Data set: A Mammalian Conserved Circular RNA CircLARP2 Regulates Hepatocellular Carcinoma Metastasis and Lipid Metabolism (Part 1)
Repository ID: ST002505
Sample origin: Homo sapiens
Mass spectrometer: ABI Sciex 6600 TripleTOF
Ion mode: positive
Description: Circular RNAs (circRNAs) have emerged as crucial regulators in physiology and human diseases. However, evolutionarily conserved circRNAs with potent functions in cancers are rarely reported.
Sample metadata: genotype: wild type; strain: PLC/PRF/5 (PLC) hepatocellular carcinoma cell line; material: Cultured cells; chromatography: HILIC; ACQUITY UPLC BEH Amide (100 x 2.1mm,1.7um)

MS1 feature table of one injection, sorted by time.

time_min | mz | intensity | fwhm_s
3.78 | 432.757 | 4.2e3 | 7
3.78 | 284.098 | 3.0e3 | 6
3.78 | 217.063 | 2.8e3 | 5
3.78 | 202.107 | 2.5e3 | 5
3.78 | 779.466 | 2.5e3 | 6
3.78 | 82.052 | 2.3e3 | 18
3.79 | 111.054 | 1.8e4 | 18
3.79 | 174.112 | 9.3e3 | 5
3.79 | 298.095 | 5.3e3 | 17
3.79 | 301.149 | 4.7e3 | 6
3.79 | 155.974 | 4.7e3 | 4
3.79 | 282.118 | 2.7e3 | 4
3.81 | 272.186 | 1.1e4 | 4
3.81 | 338.340 | 1.0e4 | 17
3.82 | 302.195 | 1.7e4 | 4
3.82 | 261.143 | 7.9e3 | 6
3.82 | 136.061 | 6.5e3 | 15
3.82 | 283.125 | 5.5e3 | 4
3.82 | 753.445 | 4.1e3 | 6
3.82 | 299.099 | 3.1e3 | 6
3.82 | 210.135 | 2.4e3 | 5
3.83 | 158.116 | 2.0e4 | 5
3.83 | 232.092 | 1.1e4 | 4
3.83 | 242.099 | 3.5e3 | 6
3.83 | 205.086 | 2.9e3 | 8
3.83 | 163.050 | 2.5e3 | 12
3.83 | 210.131 | 2.5e3 | 7
3.84 | 134.025 | 1.0e4 | 10
3.84 | 267.134 | 2.8e3 | 4
3.84 | 233.172 | 2.5e3 | 9
3.85 | 235.012 | 8.4e3 | 5
3.85 | 149.022 | 4.2e3 | 19
3.85 | 146.026 | 3.8e3 | 7
3.85 | 225.070 | 2.9e3 | 6
3.85 | 342.238 | 2.8e3 | 14
3.85 | 478.980 | 2.8e3 | 3
3.85 | 111.091 | 2.5e3 | 12
3.86 | 213.029 | 2.0e4 | 4
3.86 | 447.032 | 6.4e3 | 4
3.86 | 412.206 | 6.2e3 | 9
